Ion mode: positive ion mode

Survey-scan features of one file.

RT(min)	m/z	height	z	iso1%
15.03	606.614	2.3e1	-	-
15.03	146.986	2.2e1	-	-
15.03	244.893	1.9e1	-	-
15.04	646.631	1.9e1	-	-
15.04	704.695	1.0e1	-	-
15.04	692.699	8.1e0	-	-
15.04	187.988	9.1e0	-	-
15.05	560.518	1.9e1	-	-
15.05	638.646	1.7e1	-	-
15.06	548.525	2.9e1	-	-
15.06	630.597	1.9e1	-	-
15.06	591.561	1.7e1	-	-
15.06	602.564	1.4e1	-	-
15.06	579.566	1.2e1	-	-
15.06	584.513	1.0e1	-	-
15.06	928.256	8.1e0	-	-
15.07	522.508	2.6e1	-	-
15.07	114.018	2.2e1	-	-
15.07	572.522	1.2e1	-	-
15.07	643.601	1.1e1	-	-
15.08	165.993	3.4e1	-	-
15.08	508.489	2.4e1	-	-
15.08	313.909	2.1e1	-	-
15.08	590.567	2.1e1	-	-
15.08	648.651	1.8e1	-	-
15.08	105.966	1.0e1	-	-
15.08	539.539	9.1e0	-	-
15.09	660.634	2.1e1	-	-
15.09	284.919	4.0e1	-	-
15.09	620.611	2.9e1	-	-
15.09	497.515	1.3e1	-	-
15.09	625.639	1.3e1	-	-
15.09	530.470	9.1e0	-	-
15.09	102.097	7.1e0	-	-
15.10	453.782	2.7e1	-	-
15.10	604.579	2.4e1	-	-
15.11	313.280	3.0e1	-	-
15.11	117.964	2.5e1	-	-
15.12	564.543	2.6e1	-	-
15.12	507.271	2.5e1	-	-
15.12	110.022	2.3e1	-	-
15.12	244.888	1.8e1	-	-
15.12	506.485	1.7e1	-	-
15.12	662.652	1.7e1	-	-
15.12	715.194	1.5e1	-	-
15.12	188.975	7.6e0	-	-
15.12	698.670	7.1e0	-	-
15.13	618.601	2.2e1	-	-
15.13	642.611	1.6e1	-	-
15.13	621.605	1.6e1	-	-
15.14	524.519	3.3e1	-	-
15.14	103.959	1.9e1	-	-
15.14	178.997	1.3e1	-	-
15.14	679.699	1.3e1	-	-
15.14	207.021	1.2e1	-	-
15.15	646.632	2.3e1	-	-
15.15	596.595	2.3e1	-	-
15.15	604.591	2.1e1	-	-
15.15	532.491	1.9e1	-	-
15.15	638.655	1.5e1	-	-
15.15	657.607	1.0e1	-	-
15.15	314.906	9.1e0	-	-
15.15	165.998	3.5e1	-	-
15.15	578.573	3.0e1	-	-
15.15	636.629	2.7e1	-	-
15.15	540.560	2.5e1	-	-
15.15	569.591	1.7e1	-	-
15.15	147.961	9.1e0	-	-
15.15	404.845	6.1e0	-	-
15.16	678.681	1.1e1	-	-
15.16	686.640	1.1e1	-	-
15.16	428.422	7.1e0	-	-
15.17	526.548	2.4e1	-	-
15.17	149.025	1.4e1	-	-
15.17	167.995	1.3e1	-	-
15.17	111.282	1.0e1	-	-
15.18	142.996	3.6e1	-	-
15.18	534.507	2.9e1	-	-
15.18	453.794	2.8e1	-	-
15.18	574.523	2.4e1	-	-
15.18	156.997	1.8e1	-	-
15.18	480.466	1.8e1	1	33
15.18	470.477	1.3e1	-	-
15.18	507.462	1.3e1	-	-
15.18	185.985	1.2e1	-	-
15.19	566.571	3.3e1	-	-
15.19	114.021	2.6e1	-	-
15.19	137.971	1.7e1	-	-
15.19	504.459	1.1e1	-	-
15.19	683.670	6.1e0	-	-
15.20	313.275	2.8e1	-	-
15.20	512.526	2.7e1	-	-
15.20	244.891	2.3e1	-	-
15.20	101.969	1.7e1	-	-
15.20	258.913	1.5e1	-	-
15.20	619.588	1.3e1	-	-
15.20	587.554	1.3e1	-	-
15.20	136.025	1.2e1	-	-
15.20	466.441	1.1e1	-	-
15.20	486.498	7.1e0	-	-
15.20	170.103	6.1e0	-	-
15.20	594.602	3.7e1	-	-
15.20	592.586	3.2e1	-	-
15.20	101.013	3.2e1	-	-
15.20	588.557	2.1e1	-	-
15.20	541.211	1.3e1	-	-
15.20	147.954	1.1e1	-	-
15.20	111.942	6.7e0	-	-
15.21	496.473	2.9e1	-	-
15.21	549.527	1.6e1	-	-
15.21	598.625	1.2e1	-	-
15.21	665.679	1.1e1	-	-
15.21	124.967	1.0e1	-	-
15.21	483.476	8.7e0	-	-
15.21	708.701	6.7e0	-	-
15.21	111.120	5.1e0	-	-
15.22	138.982	3.8e1	-	-
15.22	167.984	1.3e1	-	-
15.22	513.529	8.7e0	-	-
15.23	508.496	2.7e1	-	-
15.23	551.540	2.1e1	-	-
15.23	565.556	1.9e1	-	-
15.23	167.989	1.6e1	-	-
15.23	675.655	1.2e1	-	-
15.23	645.612	1.0e1	-	-
15.24	101.510	3.5e1	-	-
15.24	560.516	2.6e1	-	-
15.24	496.491	2.5e1	-	-
15.24	568.581	2.2e1	-	-
15.24	468.451	1.9e1	-	-
15.24	651.644	1.2e1	-	-
15.24	285.925	1.2e1	-	-
15.24	601.550	1.0e1	-	-
15.25	313.909	1.8e1	-	-
15.25	649.640	1.7e1	-	-
15.25	637.652	1.6e1	-	-
15.25	113.519	1.4e1	-	-
15.25	484.481	1.8e1	-	-
15.25	533.486	1.4e1	-	-
15.25	102.506	9.9e0	-	-
15.25	274.904	8.1e0	-	-
15.25	171.153	8.1e0	-	-
15.26	550.535	4.4e1	-	-
15.26	522.506	3.6e1	-	-
15.26	117.964	2.0e1	-	-
15.26	246.885	8.5e0	-	-
15.27	165.994	4.1e1	-	-
15.27	620.614	2.6e1	-	-
15.27	617.566	1.1e1	-	-
15.28	564.550	3.7e1	-	-
15.28	576.559	3.5e1	-	-
15.28	634.634	3.4e1	-	-
15.28	138.979	2.6e1	-	-
15.28	554.436	1.1e1	-	-
15.28	467.281	1.0e1	-	-
15.28	422.362	9.0e0	-	-
15.29	554.576	2.7e1	-	-
15.29	574.526	2.5e1	-	-
15.29	549.525	1.8e1	-	-
15.29	544.484	1.5e1	-	-
15.29	497.507	1.3e1	-	-
15.30	508.483	3.4e1	-	-
15.30	660.654	2.6e1	-	-
15.30	551.549	2.1e1	-	-
15.30	430.816	6.1e0	-	-
15.31	538.541	3.9e1	-	-
15.31	594.594	3.5e1	-	-
15.31	662.661	2.8e1	1	50
15.31	482.482	2.5e1	-	-
15.31	609.613	2.0e1	-	-
15.31	101.966	1.3e1	-	-
15.31	102.087	1.1e1	-	-
15.31	156.994	2.0e1	-	-
15.31	598.636	1.8e1	-	-
15.31	500.522	1.4e1	-	-
15.31	521.503	1.4e1	-	-
15.32	636.651	3.1e1	-	-
15.32	650.659	2.8e1	-	-
15.32	596.603	2.8e1	-	-
15.32	588.547	2.5e1	-	-
15.32	241.894	2.0e1	-	-
15.32	630.610	1.9e1	-	-
15.32	555.573	1.5e1	-	-
15.32	659.616	1.0e1	-	-
15.33	644.601	2.6e1	-	-
15.33	577.549	1.9e1	-	-
15.34	524.519	3.7e1	-	-
15.34	604.590	3.3e1	-	-
15.34	137.968	1.3e1	-	-
15.34	182.192	1.1e1	-	-
15.35	608.604	4.0e1	-	-
15.35	510.508	3.7e1	-	-
15.35	546.513	3.1e1	-	-
15.35	498.514	2.7e1	-	-
15.35	602.573	2.5e1	-	-
15.35	244.891	2.3e1	-	-
15.36	560.513	2.2e1	-	-
15.36	536.523	4.4e1	-	-
15.36	532.482	2.3e1	-	-
15.36	113.973	1.3e1	-	-
